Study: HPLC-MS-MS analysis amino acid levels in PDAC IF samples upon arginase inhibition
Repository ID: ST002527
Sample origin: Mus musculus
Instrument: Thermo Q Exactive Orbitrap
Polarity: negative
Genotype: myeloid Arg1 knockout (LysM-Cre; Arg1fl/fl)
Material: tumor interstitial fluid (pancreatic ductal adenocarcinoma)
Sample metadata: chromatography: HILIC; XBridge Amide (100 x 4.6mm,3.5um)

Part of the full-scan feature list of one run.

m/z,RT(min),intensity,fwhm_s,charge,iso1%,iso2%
163.073,11.81,9.4e4,45,-,-,-
209.030,11.81,6.6e4,50,-,-,-
296.083,11.81,6.6e4,31,-,-,-
354.106,11.81,4.9e4,26,-,-,-
302.100,11.81,3.3e4,28,-,-,-
213.086,11.81,3.2e4,31,-,-,-
136.093,11.81,2.1e4,27,-,-,-
294.029,11.81,1.8e4,25,-,-,-
206.081,11.81,1.6e4,21,-,-,-
236.070,11.84,5.1e5,30,-,-,-
189.124,11.84,1.2e5,21,-,-,-
89.002,11.84,1.1e5,19,-,-,-
154.062,11.84,9.9e4,43,-,-,-
137.755,11.84,9.4e4,6,-,-,-
89.035,11.84,6.0e4,10,-,-,-
88.849,11.84,5.8e4,7,-,-,-
135.018,11.84,3.5e4,61,-,-,-
154.928,11.84,3.4e4,30,-,-,-
89.200,11.84,3.4e4,10,-,-,-
214.023,11.84,2.8e4,25,-,-,-
140.972,11.84,2.6e4,16,-,-,-
139.097,11.84,2.6e4,32,-,-,-
304.236,11.84,1.8e4,21,-,-,-
277.194,11.84,1.8e4,16,-,-,-
74.025,11.86,5.3e5,35,-,-,-
234.081,11.86,2.0e5,28,-,-,-
312.059,11.86,1.3e5,26,1,15,-
89.015,11.86,6.1e4,33,-,-,-
235.067,11.86,2.3e4,26,-,-,-
132.080,11.86,2.3e4,31,-,-,-
140.986,11.86,2.3e4,21,-,-,-
185.046,11.86,1.6e4,43,-,-,-
140.998,11.86,1.5e4,27,-,-,-
138.089,11.89,3.3e5,27,-,-,-
165.040,11.89,8.5e4,44,-,-,-
135.030,11.89,8.3e4,12,-,-,-
138.111,11.89,7.6e4,21,-,-,-
114.936,11.89,4.7e4,128,-,-,-
187.120,11.89,2.1e4,42,-,-,-
115.051,11.89,1.7e4,18,-,-,-
137.096,11.91,5.1e5,28,-,-,-
138.074,11.91,7.6e4,9,-,-,-
138.114,11.91,6.1e4,9,-,-,-
138.106,11.91,4.6e4,28,-,-,-
136.087,11.91,2.9e4,22,-,-,-
306.181,11.91,2.2e4,16,-,-,-
143.054,11.91,1.9e4,39,-,-,-
138.089,11.93,2.2e5,9,-,-,-
138.101,11.93,1.4e5,28,-,-,-
138.853,11.93,2.6e4,12,-,-,-
258.052,11.93,2.2e4,24,-,-,-
187.061,11.93,1.8e4,19,-,-,-
138.138,11.96,1.6e5,22,-,-,-
138.048,11.96,9.1e4,13,-,-,-
315.042,11.96,8.9e4,77,-,-,-
137.922,11.96,5.8e4,25,-,-,-
138.084,11.96,4.8e4,31,-,-,-
121.014,11.96,2.6e4,69,-,-,-
170.902,11.96,2.2e4,71,-,-,-
285.271,11.96,1.9e4,162,-,-,-
88.012,11.96,1.7e4,39,-,-,-
322.155,11.96,1.7e4,16,-,-,-
157.062,11.96,1.6e4,36,-,-,-
159.086,11.96,1.6e4,21,-,-,-
145.092,11.98,6.8e4,12,-,-,-
122.025,11.98,5.4e4,129,-,-,-
307.151,11.98,3.2e4,27,-,-,-
145.062,11.98,3.0e4,43,-,-,-
138.072,11.98,2.3e4,21,-,-,-
127.999,11.98,1.6e4,21,-,-,-
253.093,11.98,1.6e4,22,-,-,-
126.020,11.98,1.6e4,37,-,-,-
125.900,12.01,3.8e4,34,-,-,-
138.116,12.01,2.5e4,22,-,-,-
137.105,12.03,7.0e5,12,-,-,-
146.096,12.03,6.2e4,25,-,-,-
255.107,12.03,3.7e4,32,-,-,-
147.102,12.03,3.4e4,28,-,-,-
251.089,12.03,3.1e4,25,-,-,-
241.071,12.03,2.8e4,24,-,-,-
173.097,12.03,1.9e4,25,-,-,-
130.059,12.03,1.7e4,58,-,-,-
247.037,12.03,1.6e4,27,-,-,-
182.109,12.06,9.5e4,31,-,-,-
243.075,12.06,9.1e4,29,-,-,-
152.115,12.06,5.0e4,24,-,-,-
241.086,12.06,4.1e4,29,-,-,-
235.115,12.06,3.7e4,24,-,-,-
182.115,12.06,3.0e4,21,-,-,-
249.100,12.06,1.7e4,18,-,-,-
205.054,12.08,1.6e4,13,-,-,-
141.192,12.08,1.6e4,30,-,-,-
152.109,12.11,1.6e5,27,-,-,-
145.094,12.11,6.4e4,22,-,-,-
219.089,12.11,4.5e4,27,-,-,-
76.970,12.11,2.3e4,215,-,-,-
219.031,12.11,2.3e4,27,-,-,-
145.282,12.11,2.3e4,27,-,-,-
257.045,12.11,2.2e4,30,-,-,-
190.036,12.11,2.1e4,32,-,-,-
241.217,12.11,1.9e4,52,-,-,-
221.086,12.11,1.7e4,28,-,-,-
144.914,12.11,1.5e4,13,-,-,-
146.102,12.13,5.5e5,27,-,-,-
227.101,12.13,1.0e5,29,-,-,-
145.104,12.13,8.2e4,27,-,-,-
135.030,12.13,7.4e4,10,-,-,-
271.081,12.13,3.7e4,21,-,-,-
319.064,12.13,3.6e4,24,-,-,-
209.081,12.13,3.5e4,29,-,-,-
231.063,12.13,2.4e4,28,-,-,-
133.019,12.13,2.3e4,6,-,-,-
153.119,12.13,1.9e4,13,-,-,-
130.092,12.13,1.8e4,22,-,-,-
247.166,12.13,1.8e4,15,-,-,-
145.078,12.13,1.7e4,19,-,-,-
138.138,12.16,6.2e4,24,-,-,-
265.116,12.16,5.2e4,27,-,-,-
281.089,12.16,5.0e4,25,-,-,-
88.850,12.16,4.4e4,11,-,-,-
145.147,12.16,2.7e4,15,-,-,-
311.975,12.16,1.5e4,15,-,-,-
89.044,12.18,4.5e4,11,-,-,-
203.057,12.18,3.3e4,37,-,-,-
371.105,12.18,1.9e4,58,-,-,-
156.078,12.18,1.5e4,16,-,-,-
159.114,12.21,3.4e5,27,1,7,-
145.119,12.21,1.6e4,21,-,-,-
137.105,12.23,7.4e5,10,-,-,-
87.009,12.23,3.9e5,70,-,-,-
127.001,12.23,1.9e5,55,-,-,-
142.999,12.23,7.7e4,37,-,-,-
89.015,12.23,4.7e4,19,-,-,-
140.986,12.23,3.0e4,24,-,-,-
136.101,12.23,2.2e4,37,-,-,-
277.181,12.23,1.6e4,28,-,-,-
226.012,12.23,1.6e4,54,-,-,-
125.900,12.26,3.1e4,21,-,-,-
140.973,12.26,1.8e4,21,-,-,-
418.018,12.26,1.6e4,68,-,-,-
135.030,12.28,6.8e4,12,-,-,-
89.034,12.28,5.9e4,21,-,-,-
141.036,12.28,1.5e4,91,-,-,-
113.036,12.31,1.6e4,16,-,-,-
98.972,12.35,4.9e5,16,-,-,-
138.088,12.35,8.0e4,18,-,-,-
119.031,12.35,2.4e4,46,-,-,-
138.112,12.35,2.0e4,24,-,-,-
74.025,12.38,5.4e5,15,-,-,-
89.047,12.38,1.0e5,21,-,-,-
156.984,12.38,3.4e4,89,-,-,-
130.082,12.38,1.9e4,129,-,-,-
141.062,12.40,2.7e4,28,-,-,-
88.850,12.40,2.2e4,9,-,-,-
198.975,12.40,1.7e4,18,-,-,-
137.105,12.43,7.0e5,15,-,-,-
215.015,12.43,1.5e4,85,-,-,-
141.011,12.45,6.7e4,69,-,-,-
89.047,12.48,9.3e4,16,-,-,-
127.998,12.48,1.5e4,9,-,-,-
98.972,12.50,6.1e5,6,-,-,-
138.088,12.53,5.0e4,22,-,-,-
140.986,12.53,2.3e4,24,-,-,-
156.985,12.53,2.3e4,9,-,-,-
266.079,12.53,1.5e4,9,-,-,-
142.979,12.53,1.5e4,54,-,-,-
87.009,12.55,3.7e5,22,-,-,-
178.945,12.58,8.4e4,27,-,-,-
142.999,12.60,7.0e4,31,-,-,-
135.030,12.60,5.5e4,18,-,-,-
238.912,12.60,3.3e4,16,-,-,-
125.900,12.60,3.0e4,18,-,-,-
100.969,12.60,2.1e4,43,-,-,-
177.949,12.60,1.5e4,28,-,-,-
260.952,12.63,1.4e4,27,-,-,-
137.105,12.65,6.5e5,93,-,-,-
236.916,12.65,3.2e4,19,-,-,-
296.937,12.65,2.3e4,19,-,-,-
323.146,12.65,2.2e4,24,-,-,-
200.986,12.65,2.2e4,88,-,-,-
228.000,12.65,2.0e4,74,-,-,-
88.634,12.67,2.6e4,49,-,-,-
294.942,12.67,2.1e4,30,-,-,-
74.025,12.70,4.9e5,18,-,-,-
61.020,12.70,3.7e4,12,-,-,-
89.201,12.72,5.0e4,12,-,-,-
75.009,12.75,3.5e5,169,-,-,-
60.020,12.75,3.0e4,21,-,-,-
270.935,12.80,1.5e4,64,-,-,-
156.984,12.82,2.9e4,21,-,-,-
89.002,12.88,9.7e4,11,-,-,-
157.062,12.88,1.5e4,17,-,-,-
121.030,12.90,5.7e5,18,-,-,-
125.900,12.90,3.2e4,44,-,-,-
119.039,12.90,2.5e4,77,-,-,-
130.092,12.90,1.8e4,14,-,-,-
89.048,12.93,8.7e4,8,-,-,-
89.034,12.95,5.0e4,8,-,-,-
89.014,12.95,4.3e4,8,-,-,-
142.999,12.98,4.7e4,12,-,-,-
60.020,12.98,2.5e4,9,-,-,-
253.093,12.98,1.5e4,73,-,-,-
156.984,13.00,3.0e4,27,-,-,-
119.030,13.00,2.3e4,35,-,-,-
173.130,13.00,2.2e4,27,-,-,-
398.032,13.00,1.8e4,132,-,-,-
74.033,13.00,1.6e4,99,-,-,-
87.009,13.03,4.0e5,8,-,-,-
127.001,13.03,1.5e5,51,-,-,-
89.034,13.06,5.7e4,31,-,-,-
222.098,13.06,1.6e4,74,-,-,-
89.417,13.08,2.8e4,14,-,-,-
89.037,13.08,2.5e4,20,-,-,-
75.009,13.11,3.9e5,22,-,-,-
92.035,13.11,1.2e5,143,-,-,-
89.015,13.11,6.4e4,17,-,-,-
87.009,13.13,4.1e5,12,-,-,-
88.634,13.13,3.3e4,8,-,-,-
254.015,13.16,2.4e4,87,-,-,-
140.986,13.16,2.4e4,14,-,-,-
145.062,13.16,1.5e4,25,-,-,-
271.228,13.16,1.4e4,20,-,-,-
142.999,13.18,5.8e4,37,-,-,-
108.902,13.18,5.8e4,161,-,-,-
290.904,13.18,1.5e4,44,-,-,-
111.020,13.21,5.1e5,18,-,-,-
89.033,13.23,4.1e4,20,-,-,-
88.850,13.23,3.9e4,9,-,-,-
89.022,13.26,2.1e5,31,-,-,-
146.966,13.26,1.0e5,84,-,-,-
89.048,13.26,7.9e4,18,-,-,-
156.985,13.26,2.8e4,22,-,-,-
141.064,13.26,1.5e4,11,-,-,-
332.951,13.29,1.7e4,58,-,-,-
87.009,13.31,4.4e5,9,-,-,-
88.849,13.34,5.2e4,29,-,-,-
141.012,13.34,3.6e4,14,-,-,-
140.986,13.34,2.6e4,14,-,-,-
112.052,13.36,4.9e5,17,-,-,-
111.020,13.36,4.9e5,11,-,-,-
89.047,13.36,1.0e5,37,-,-,-
175.953,13.36,1.5e4,32,-,-,-
141.011,13.39,5.1e4,37,-,-,-
156.984,13.39,2.9e4,32,-,-,-
89.002,13.41,1.1e5,25,-,-,-
89.015,13.41,6.2e4,17,-,-,-
135.030,13.41,2.7e4,46,-,-,-
87.009,13.44,4.6e5,9,-,-,-
98.967,13.44,4.4e5,26,-,-,-
112.052,13.44,4.4e5,8,-,-,-
312.898,13.44,1.6e4,15,-,-,-
311.169,13.44,1.5e4,71,-,-,-
61.975,13.44,1.5e4,98,-,-,-
236.953,13.46,4.9e4,104,-,-,-
121.013,13.46,2.4e4,73,-,-,-
310.902,13.46,1.8e4,31,-,-,-
258.957,13.46,1.6e4,72,-,-,-
125.900,13.49,3.5e4,62,-,-,-
89.417,13.49,2.2e4,42,-,-,-
89.201,13.54,3.2e4,12,-,-,-
89.015,13.57,5.9e4,14,-,-,-
60.019,13.59,2.8e4,37,-,-,-
175.953,13.59,1.4e4,43,-,-,-
121.029,13.62,6.5e5,15,-,-,-
92.035,13.64,1.3e5,12,-,-,-
89.034,13.67,6.4e4,23,-,-,-
87.009,13.72,5.6e5,22,-,-,-
103.040,13.72,5.0e5,49,-,-,-
88.850,13.72,2.0e4,18,-,-,-
89.047,13.75,1.1e5,25,-,-,-
92.035,13.77,1.6e5,34,-,-,-
103.040,13.80,5.5e5,6,-,-,-
111.020,13.80,5.3e5,20,-,-,-
114.936,13.80,4.2e4,11,-,-,-
75.009,13.82,4.6e5,14,1,2,-
89.048,13.82,1.2e5,8,-,-,-
222.098,13.85,1.5e4,54,-,-,-
89.015,13.87,7.4e4,40,-,-,-
125.900,13.87,4.5e4,43,-,-,-
98.967,13.90,4.6e5,15,1,3,-
89.202,13.90,2.7e4,8,-,-,-
360.715,13.90,1.5e4,15,-,-,-
127.001,13.93,1.3e5,26,-,-,-
89.034,13.93,5.6e4,14,-,-,-
141.011,13.93,4.6e4,51,-,-,-
182.837,13.93,1.5e4,55,-,-,-
142.999,13.95,4.0e4,23,-,-,-
272.775,13.95,2.3e4,34,-,-,-
78.919,13.95,1.9e4,96,-,-,-
123.020,13.95,1.5e4,23,-,-,-
176.843,13.98,1.6e5,65,-,-,-
178.843,13.98,1.1e5,65,-,-,-
180.840,13.98,7.7e4,72,-,-,-
89.043,13.98,3.9e4,14,-,-,-
114.936,13.98,3.3e4,9,-,-,-
95.980,13.98,2.2e4,12,-,-,-
270.778,14.00,6.3e4,63,-,-,-
126.905,14.03,2.6e5,126,-,-,-
89.003,14.03,9.6e4,9,-,-,-
178.840,14.03,5.8e4,60,-,-,-
279.997,14.03,1.6e4,72,-,-,-
88.937,14.05,2.9e4,21,-,-,-
371.006,14.05,2.3e4,39,-,-,-
89.002,14.08,1.2e5,14,-,-,-
140.986,14.08,2.6e4,57,-,-,-
355.978,14.08,2.4e4,54,-,-,-
215.015,14.08,1.6e4,21,-,-,-
130.059,14.08,1.5e4,120,-,-,-
121.029,14.11,7.3e5,8,-,-,-
111.020,14.11,5.1e5,54,-,-,-
75.009,14.11,4.8e5,14,-,-,-
130.051,14.11,1.6e5,126,-,-,-
253.977,14.11,2.8e4,55,-,-,-
89.035,14.16,7.1e4,11,-,-,-
88.634,14.16,2.0e4,32,-,-,-
119.041,14.16,1.5e4,23,-,-,-
293.028,14.18,1.7e5,65,-,-,-
235.953,14.18,8.4e4,65,-,-,-
268.779,14.18,6.2e4,78,-,-,-
251.980,14.18,5.6e4,65,-,-,-
61.987,14.18,2.7e4,32,-,-,-
135.030,14.18,2.3e4,54,-,-,-
154.995,14.18,1.7e4,104,-,-,-
105.989,14.18,1.7e4,88,-,-,-
62.985,14.18,1.5e4,45,-,-,-
276.932,14.18,1.5e4,54,-,-,-
250.982,14.21,6.2e5,59,-,-,-
137.105,14.21,4.6e5,29,-,-,-
252.978,14.21,2.6e5,75,-,-,-
278.000,14.21,1.4e5,57,-,-,-
89.047,14.21,1.2e5,8,-,-,-
295.025,14.21,8.1e4,59,-,-,-
320.048,14.21,5.1e4,55,-,-,-
119.030,14.21,2.8e4,52,-,-,-
247.990,14.21,2.3e4,42,-,-,-
96.987,14.21,1.6e4,15,-,-,-
60.020,14.26,2.6e4,14,-,-,-
115.021,14.29,1.7e4,62,-,-,-
243.098,14.29,1.5e4,12,-,-,-
174.041,14.29,1.4e4,40,-,-,-
156.984,14.31,2.7e4,51,-,-,-
313.004,14.34,1.6e4,11,-,-,-
92.035,14.36,1.7e5,15,-,-,-
89.047,14.36,1.1e5,14,-,-,-
75.009,14.39,4.5e5,8,-,-,-
89.046,14.39,5.0e4,8,-,-,-
89.015,14.44,6.9e4,17,-,-,-
320.997,14.44,1.6e4,27,-,-,-
88.849,14.46,1.0e5,6,-,-,-
88.996,14.46,3.6e4,12,-,-,-
89.053,14.46,3.3e4,18,-,-,-
75.009,14.49,4.6e5,6,-,-,-
89.418,14.49,2.3e4,26,-,-,-
311.169,14.49,1.7e4,23,-,-,-
88.850,14.52,6.0e4,9,-,-,-
140.986,14.52,2.5e4,11,-,-,-
125.000,14.52,1.4e4,77,-,-,-
98.967,14.54,5.8e5,32,-,-,-
306.076,14.54,1.5e4,45,-,-,-
121.013,14.57,2.4e4,46,-,-,-
258.957,14.57,1.7e4,35,-,-,-
236.916,14.57,1.5e4,12,-,-,-
114.936,14.62,4.3e4,14,-,-,-
138.093,14.64,7.1e5,9,-,-,-
103.040,14.64,6.2e5,24,-,-,-
366.886,14.64,1.5e4,20,-,-,-
129.056,14.67,4.6e5,114,-,-,-
294.942,14.67,1.9e4,24,-,-,-
199.098,14.67,1.6e4,27,-,-,-
171.006,14.67,1.6e4,6,-,-,-
164.035,14.67,1.5e4,17,-,-,-
89.034,14.69,6.4e4,9,-,-,-
133.041,14.69,1.5e4,61,-,-,-
92.035,14.74,1.9e5,18,-,-,-
130.051,14.74,1.6e5,24,-,-,-
119.031,14.74,3.9e4,58,-,-,-
61.987,14.74,3.2e4,31,-,-,-
237.951,14.77,1.5e4,11,-,-,-
115.021,14.77,1.4e4,9,-,-,-
117.019,14.80,3.7e5,265,-,-,-
114.936,14.87,3.6e4,8,-,-,-
92.035,14.92,2.0e5,9,-,-,-
